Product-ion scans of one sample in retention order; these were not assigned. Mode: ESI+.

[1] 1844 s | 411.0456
394.4247 : 5
393.4075 : 19
392.4403 : 16
369.3324 : 1
366.4421 : 1
355.4379 : 2
354.4247 : 3
353.3939 : 1
351.2602 : 8
350.4142 : 4
337.2566 : 2
330.1959 : 1
329.2967 : 74
299.1620 : 1
298.2407 : 1
297.2344 : 1
281.1807 : 1
280.3006 : 1
217.0067 : 100
104.9959 : 1

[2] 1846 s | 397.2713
380.3961 : 13
379.3800 : 100
378.3945 : 29
361.3987 : 23
355.4085 : 45
341.3629 : 12
339.3937 : 15
338.2806 : 24
337.3495 : 27
336.3795 : 11
325.3773 : 9
323.3326 : 16
309.1408 : 13
299.1345 : 6
271.0720 : 13
237.2347 : 7
235.1894 : 6
211.1609 : 6
194.0957 : 12
193.2190 : 11
191.1712 : 11
180.2142 : 6
166.1947 : 13
152.1263 : 18
151.1378 : 21
141.0503 : 6
139.0887 : 10
138.0642 : 6
137.1802 : 15
126.1557 : 11
124.1015 : 10
123.1088 : 16
110.1327 : 12
109.1480 : 23
96.0626 : 6
95.0179 : 10

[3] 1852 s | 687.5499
670.6362 : 1
669.5974 : 3
629.6478 : 1
613.4761 : 1
403.9924 : 1
403.2816 : 12
381.3503 : 42
330.1208 : 1
329.2791 : 100

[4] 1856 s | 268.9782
252.2381 : 8
251.2298 : 100
250.3162 : 4
241.3057 : 6
240.0616 : 3
234.1856 : 4
233.2271 : 26
226.1036 : 5
223.1752 : 9
215.1972 : 2
211.1711 : 6
209.0203 : 12
207.1612 : 4
201.1414 : 3
199.0885 : 3
195.1385 : 3
193.1459 : 4
191.1964 : 10
187.1206 : 10
185.1025 : 3
183.1415 : 4
181.0651 : 4
165.1405 : 3
163.0144 : 4
155.1532 : 3
153.1700 : 3
151.9520 : 5
148.9926 : 4
141.0342 : 2
137.1564 : 8
123.1087 : 9
113.0828 : 3
111.0674 : 10
97.0159 : 4
95.0267 : 4
80.9120 : 4

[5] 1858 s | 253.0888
236.1966 : 13
235.1038 : 100
233.1319 : 2
221.1673 : 2
217.7867 : 3
217.1718 : 14
211.0480 : 38
208.1761 : 7
207.0682 : 7
197.1744 : 3
196.1320 : 18
194.9652 : 83
193.0557 : 34
183.1291 : 3
178.1899 : 4
177.0950 : 2
169.0006 : 9
166.1039 : 2
165.1348 : 9
158.1720 : 3
154.9764 : 3
151.0148 : 6
141.0808 : 5
138.9910 : 4
138.0349 : 9
137.0549 : 3
129.1681 : 2
127.0172 : 2
123.0543 : 6
121.0685 : 2
113.0185 : 3
111.1158 : 5
109.0637 : 2
95.0735 : 3
83.0497 : 3
59.0630 : 36

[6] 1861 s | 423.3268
414.7801 : 5
406.3681 : 31
405.4059 : 100
404.4726 : 19
395.4715 : 6
387.3898 : 15
382.3143 : 42
375.3873 : 8
365.3557 : 11
364.7013 : 3
363.4045 : 20
361.3713 : 8
349.3593 : 9
341.0986 : 5
335.2572 : 4
333.3972 : 7
321.3511 : 3
319.3745 : 22
296.3494 : 3
293.3111 : 3
279.3222 : 3
237.1884 : 6
223.2555 : 3
222.2083 : 4
221.2732 : 3
197.2269 : 3
181.1812 : 3
171.1703 : 2
155.0197 : 4
140.1259 : 11
139.0410 : 4
126.9838 : 16
123.1176 : 3
113.0087 : 4
109.0650 : 3
99.0579 : 2

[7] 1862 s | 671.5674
671.5729 : 100
662.8644 : 7
654.5140 : 42
653.4723 : 55
643.5435 : 6
642.0931 : 6
635.5860 : 12
627.4449 : 8
625.4590 : 7
614.1251 : 9
613.4109 : 17
612.7185 : 11
611.4167 : 17
609.7958 : 8
597.4759 : 6
595.6615 : 81
573.6603 : 40
572.5305 : 15
555.3777 : 6
551.5993 : 8
485.4693 : 8
483.2897 : 8
477.3933 : 7
453.5300 : 10
445.4476 : 5
444.4302 : 68
437.4831 : 15
387.2415 : 16
365.3319 : 17
351.2126 : 6
329.2883 : 17
313.3031 : 6
311.7583 : 8
286.2135 : 64
228.1658 : 8
180.2344 : 6

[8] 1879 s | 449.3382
432.4781 : 11
431.3997 : 100
430.6500 : 15
421.4739 : 6
413.4207 : 10
408.2487 : 18
407.2918 : 7
405.3992 : 8
395.4823 : 3
393.4577 : 13
392.7666 : 6
391.3304 : 24
390.1798 : 4
389.4353 : 25
387.3467 : 5
376.4176 : 8
375.4309 : 10
365.2391 : 4
363.3593 : 5
349.2702 : 3
347.3793 : 6
329.3704 : 6
323.2739 : 3
321.3392 : 4
305.1138 : 3
295.1234 : 7
291.2784 : 4
289.2907 : 4
281.1548 : 7
263.2081 : 4
195.1516 : 4
191.2121 : 5
165.0758 : 3
151.1895 : 4
136.9943 : 4
109.0794 : 5

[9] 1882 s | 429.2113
414.4270 : 5
412.3676 : 22
411.3758 : 100
410.4305 : 49
404.3458 : 5
401.7308 : 11
393.4293 : 13
388.3218 : 48
387.4376 : 19
383.3465 : 10
373.3506 : 9
372.1694 : 8
371.1599 : 24
370.4474 : 14
359.1042 : 17
355.3242 : 6
341.1059 : 53
339.3017 : 11
329.3353 : 17
323.3794 : 6
318.8665 : 60
317.0967 : 78
314.3242 : 6
310.3807 : 8
309.3348 : 26
302.2498 : 5
300.3216 : 13
299.3088 : 10
298.2741 : 5
259.2204 : 5
217.1010 : 7
215.7654 : 7
208.9580 : 13
205.2268 : 6
184.9948 : 7
163.1975 : 5

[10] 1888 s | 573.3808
556.5234 : 21
555.4127 : 100
554.5045 : 17
547.0762 : 5
541.3043 : 4
537.5261 : 11
532.2960 : 5
531.0356 : 7
529.2776 : 8
527.5660 : 4
517.3881 : 5
515.3952 : 23
513.4608 : 26
512.7599 : 13
511.4078 : 6
502.9874 : 4
491.5013 : 4
488.0410 : 17
472.3915 : 4
460.5529 : 7
455.4854 : 6
452.5431 : 9
443.4301 : 4
442.3317 : 6
437.8537 : 7
429.3191 : 6
422.3486 : 4
383.2369 : 7
351.2239 : 4
331.2816 : 6
307.0291 : 4
280.2537 : 5
237.1160 : 4
215.2112 : 5
209.0913 : 4
177.0606 : 5

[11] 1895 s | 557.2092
549.0759 : 3
540.7009 : 2
540.0099 : 100
538.6057 : 15
528.4465 : 1
521.4861 : 1
520.8024 : 2
514.4655 : 1
507.4805 : 2
501.4560 : 5
500.5262 : 1
499.2794 : 3
497.4329 : 3
483.1306 : 4
475.3215 : 2
473.1022 : 2
472.1163 : 2
463.7762 : 1
461.3834 : 1
457.3743 : 2
452.4128 : 2
445.4581 : 1
443.3429 : 2
435.4252 : 1
431.4615 : 2
405.4655 : 1
399.2241 : 1
387.3154 : 2
371.3856 : 1
357.3321 : 13
340.0671 : 21
311.3038 : 2
263.1320 : 1
193.2391 : 1
183.0926 : 15
123.0869 : 1

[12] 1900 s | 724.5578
715.4980 : 2
708.4968 : 3
707.5293 : 12
706.5413 : 8
689.6549 : 3
688.6632 : 3
680.8751 : 5
671.5540 : 3
666.5869 : 4
665.6040 : 2
661.5303 : 2
658.6043 : 1
656.2330 : 2
643.2593 : 3
640.3167 : 2
639.3400 : 5
637.4865 : 2
630.6073 : 2
627.6747 : 26
626.6612 : 3
621.3806 : 2
605.5540 : 4
601.6574 : 1
377.3468 : 2
369.4514 : 2
359.3326 : 2
356.3941 : 3
331.1290 : 3
293.2495 : 2
255.1890 : 15
228.1133 : 3
227.0960 : 100
199.9640 : 3
199.0597 : 72
184.0062 : 2
171.1277 : 4

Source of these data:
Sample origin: Homo sapiens
Mass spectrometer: LTQ Orbitrap Velos
Sample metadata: method: lipidomics, positive mode; material: Calu-3 2B4 cells; time: 0 hours; treatment: MERS-CoV delta4b mutant infection
Title: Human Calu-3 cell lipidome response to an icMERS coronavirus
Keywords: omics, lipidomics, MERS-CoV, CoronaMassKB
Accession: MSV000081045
